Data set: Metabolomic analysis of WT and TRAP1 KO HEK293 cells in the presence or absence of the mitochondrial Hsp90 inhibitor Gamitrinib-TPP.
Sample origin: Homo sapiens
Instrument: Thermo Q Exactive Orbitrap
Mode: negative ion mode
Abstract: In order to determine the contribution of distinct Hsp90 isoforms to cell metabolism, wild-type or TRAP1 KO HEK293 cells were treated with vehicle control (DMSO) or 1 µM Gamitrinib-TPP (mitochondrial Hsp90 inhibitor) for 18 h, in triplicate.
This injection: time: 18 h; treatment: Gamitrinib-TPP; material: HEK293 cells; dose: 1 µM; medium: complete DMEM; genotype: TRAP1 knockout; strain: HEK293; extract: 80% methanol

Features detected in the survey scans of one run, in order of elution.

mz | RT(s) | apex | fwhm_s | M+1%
218.945 | 884 | 1.2e5 | 16 | -
196.932 | 884 | 1.1e5 | 12 | -
282.953 | 884 | 1.1e5 | 14 | -
324.909 | 884 | 8.0e4 | 13 | -
394.924 | 884 | 5.5e4 | 14 | -
218.905 | 884 | 4.5e4 | 11 | -
260.874 | 884 | 3.5e4 | 13 | -
254.875 | 884 | 3.2e4 | 16 | -
195.927 | 885 | 8.5e4 | 12 | -
91.030 | 885 | 4.9e4 | 34 | -
238.892 | 885 | 4.1e4 | 13 | -
236.894 | 885 | 3.6e4 | 14 | -
232.893 | 885 | 2.8e4 | 12 | -
442.017 | 887 | 1.8e5 | 17 | -
253.915 | 887 | 1.1e5 | 21 | -
332.881 | 887 | 1.0e5 | 18 | -
97.960 | 887 | 7.9e4 | 20 | -
535.085 | 887 | 5.6e4 | 17 | 49
314.871 | 887 | 5.0e4 | 18 | -
274.911 | 887 | 2.5e4 | 7 | -
350.891 | 888 | 8.3e4 | 18 | -
289.961 | 888 | 2.7e4 | 18 | -
155.035 | 888 | 2.7e4 | 33 | -
504.944 | 889 | 2.8e5 | 21 | -
602.925 | 889 | 1.3e5 | 17 | -
282.971 | 889 | 3.9e4 | 20 | -
604.073 | 889 | 3.0e4 | 13 | -
271.925 | 891 | 2.1e5 | 25 | 22
330.892 | 891 | 2.1e5 | 22 | -
240.977 | 891 | 1.6e5 | 17 | -
564.955 | 891 | 1.3e5 | 18 | 29
98.967 | 891 | 5.2e4 | 263 | -
140.967 | 891 | 4.5e4 | 20 | -
542.929 | 891 | 4.2e4 | 14 | -
586.937 | 891 | 3.7e4 | 16 | -
580.940 | 891 | 3.5e4 | 8 | -
273.883 | 891 | 2.6e4 | 18 | -
76.970 | 891 | 2.4e4 | 33 | -
272.922 | 892 | 2.0e5 | 25 | -
426.879 | 892 | 1.1e5 | 22 | -
408.869 | 892 | 3.7e4 | 18 | -
299.956 | 893 | 3.2e4 | 13 | -
505.947 | 893 | 3.2e4 | 16 | -
405.000 | 893 | 2.4e4 | 7 | -
275.018 | 895 | 2.8e5 | 21 | 7
526.926 | 895 | 1.0e5 | 18 | -
300.951 | 895 | 6.4e4 | 18 | -
624.908 | 895 | 5.4e4 | 20 | -
358.887 | 895 | 3.5e4 | 28 | -
246.062 | 896 | 7.6e4 | 12 | -
354.062 | 896 | 6.9e4 | 17 | -
392.857 | 896 | 4.0e4 | 13 | -
139.938 | 896 | 4.0e4 | 13 | -
336.016 | 896 | 3.8e4 | 16 | -
137.941 | 897 | 2.3e5 | 16 | -
176.944 | 897 | 1.5e5 | 84 | -
254.991 | 897 | 1.2e5 | 13 | -
303.084 | 897 | 8.8e4 | 9 | -
255.913 | 897 | 5.2e4 | 13 | -
646.890 | 897 | 4.5e4 | 18 | -
113.061 | 897 | 3.3e4 | 374 | -
296.870 | 897 | 3.0e4 | 14 | -
288.960 | 897 | 2.9e4 | 16 | -
156.042 | 897 | 2.4e4 | 14 | -
205.072 | 897 | 2.4e4 | 29 | -
200.987 | 899 | 2.6e5 | 18 | 9
269.942 | 899 | 1.1e5 | 17 | -
236.903 | 899 | 9.8e4 | 21 | -
374.847 | 899 | 8.0e4 | 12 | -
176.951 | 899 | 7.6e4 | 82 | -
162.956 | 899 | 4.7e4 | 13 | -
338.887 | 899 | 4.5e4 | 17 | -
315.880 | 899 | 4.2e4 | 14 | -
136.965 | 899 | 3.0e4 | 34 | -
203.056 | 899 | 2.9e4 | 17 | -
347.919 | 899 | 2.8e4 | 14 | -
486.857 | 899 | 2.5e4 | 10 | -
175.947 | 900 | 2.4e5 | 82 | -
356.898 | 900 | 7.4e4 | 26 | -
437.142 | 900 | 5.5e4 | 13 | -
260.910 | 900 | 4.8e4 | 50 | -
296.999 | 900 | 2.8e4 | 39 | -
366.937 | 900 | 2.6e4 | 13 | -
102.031 | 900 | 2.5e4 | 93 | -
601.941 | 901 | 3.9e4 | 14 | -
256.910 | 901 | 3.1e4 | 30 | -
409.879 | 901 | 2.9e4 | 14 | -
391.869 | 901 | 2.6e4 | 8 | -
236.918 | 901 | 2.4e4 | 17 | -
427.889 | 901 | 2.4e4 | 13 | -
312.823 | 901 | 2.3e4 | 8 | -
240.485 | 902 | 4.1e4 | 16 | -
110.940 | 902 | 3.6e4 | 17 | -
363.035 | 902 | 2.6e4 | 10 | -
144.981 | 902 | 2.5e4 | 45 | -
186.934 | 902 | 2.5e4 | 14 | -
503.960 | 904 | 1.1e5 | 17 | -
290.968 | 904 | 8.4e4 | 14 | -
119.039 | 904 | 3.2e4 | 17 | -
141.023 | 904 | 3.2e4 | 35 | -
623.923 | 904 | 3.1e4 | 16 | -
410.879 | 904 | 2.9e4 | 59 | -
281.480 | 905 | 2.5e5 | 16 | 26
325.071 | 905 | 5.1e4 | 12 | -
525.942 | 905 | 4.0e4 | 18 | -
371.975 | 906 | 2.3e5 | 22 | -
402.011 | 906 | 1.9e5 | 20 | -
450.949 | 906 | 1.8e5 | 24 | 18
191.090 | 906 | 7.4e4 | 26 | -
191.006 | 906 | 6.1e4 | 22 | -
251.470 | 906 | 3.7e4 | 14 | -
300.458 | 906 | 3.2e4 | 13 | -
563.970 | 908 | 3.3e4 | 18 | -
128.040 | 908 | 2.3e4 | 39 | -
273.011 | 909 | 5.4e4 | 18 | -
310.979 | 909 | 4.7e4 | 26 | -
200.955 | 909 | 3.7e4 | 251 | -
96.973 | 909 | 2.9e4 | 17 | -
182.046 | 909 | 2.4e4 | 14 | -
190.952 | 910 | 7.4e4 | 24 | -
502.930 | 910 | 5.8e4 | 33 | -
528.926 | 910 | 3.7e4 | 21 | -
174.939 | 910 | 3.6e4 | 30 | -
191.001 | 910 | 3.5e4 | 20 | -
128.072 | 910 | 2.4e4 | 28 | -
169.051 | 910 | 2.2e4 | 10 | -
293.998 | 912 | 1.7e5 | 30 | 16
156.013 | 912 | 2.6e4 | 47 | -
78.959 | 913 | 2.9e5 | 7 | -
213.002 | 913 | 5.7e4 | 22 | -
282.480 | 913 | 3.1e4 | 9 | -
140.047 | 913 | 2.4e4 | 53 | -
374.967 | 914 | 4.6e4 | 26 | -
449.952 | 914 | 4.6e4 | 21 | -
141.013 | 914 | 3.3e4 | 43 | -
120.032 | 914 | 2.7e4 | 10 | -
409.110 | 916 | 2.3e5 | 17 | 20
440.872 | 916 | 2.4e4 | 34 | -
85.030 | 917 | 1.4e5 | 28 | -
179.976 | 917 | 2.7e4 | 54 | -
191.027 | 918 | 1.4e5 | 28 | -
191.088 | 918 | 6.0e4 | 25 | -
131.083 | 920 | 2.2e5 | 29 | -
155.010 | 920 | 3.3e4 | 21 | -
122.033 | 920 | 2.4e4 | 46 | -
189.041 | 921 | 8.2e4 | 18 | -
78.959 | 922 | 2.6e5 | 11 | -
360.971 | 922 | 6.0e4 | 41 | -
159.030 | 922 | 2.9e4 | 159 | -
139.999 | 922 | 2.5e4 | 34 | -
262.057 | 923 | 5.1e4 | 14 | -
136.008 | 923 | 3.1e4 | 214 | -
124.052 | 923 | 3.1e4 | 271 | -
380.869 | 923 | 2.9e4 | 68 | -
185.119 | 923 | 2.3e4 | 21 | -
133.052 | 923 | 2.3e4 | 11 | -
304.061 | 925 | 5.6e4 | 17 | -
358.870 | 925 | 3.9e4 | 84 | -
480.828 | 925 | 3.4e4 | 50 | -
380.881 | 925 | 2.7e4 | 16 | -
155.021 | 925 | 2.5e4 | 11 | -
478.828 | 925 | 2.4e4 | 29 | -
205.036 | 926 | 5.7e4 | 24 | -
305.048 | 926 | 5.4e4 | 32 | -
320.914 | 927 | 5.5e4 | 87 | -
456.846 | 927 | 2.5e4 | 53 | -
175.025 | 929 | 7.5e4 | 17 | -
276.950 | 929 | 4.6e4 | 107 | -
282.958 | 930 | 1.8e5 | 244 | -
278.932 | 930 | 4.9e4 | 245 | -
468.846 | 930 | 2.6e4 | 14 | -
131.091 | 930 | 2.5e4 | 32 | -
145.062 | 931 | 6.6e4 | 150 | -
155.009 | 931 | 3.4e4 | 26 | -
402.917 | 931 | 2.7e4 | 58 | -
119.039 | 931 | 2.6e4 | 21 | -
78.959 | 933 | 2.7e5 | 12 | -
316.888 | 933 | 3.9e4 | 207 | -
169.026 | 933 | 3.5e4 | 300 | -
342.979 | 933 | 3.0e4 | 238 | -
164.957 | 933 | 2.6e4 | 112 | -
286.068 | 934 | 8.9e4 | 13 | -
154.062 | 934 | 4.1e4 | 124 | -
127.077 | 934 | 3.3e4 | 287 | -
160.062 | 934 | 2.5e4 | 18 | -
156.925 | 934 | 2.5e4 | 30 | -
256.950 | 935 | 6.4e4 | 221 | -
402.056 | 935 | 5.1e4 | 12 | -
221.060 | 935 | 2.9e4 | 79 | -
380.881 | 935 | 2.3e4 | 12 | -
307.080 | 937 | 4.5e4 | 101 | -
158.989 | 937 | 3.2e4 | 301 | -
372.884 | 937 | 2.7e4 | 9 | -
199.947 | 937 | 2.3e4 | 9 | -
369.000 | 938 | 3.5e4 | 29 | -
334.928 | 939 | 3.7e4 | 248 | -
356.910 | 939 | 3.5e4 | 197 | -
342.896 | 939 | 2.8e4 | 61 | -
205.072 | 939 | 2.4e4 | 211 | -
260.976 | 941 | 2.9e5 | 249 | -
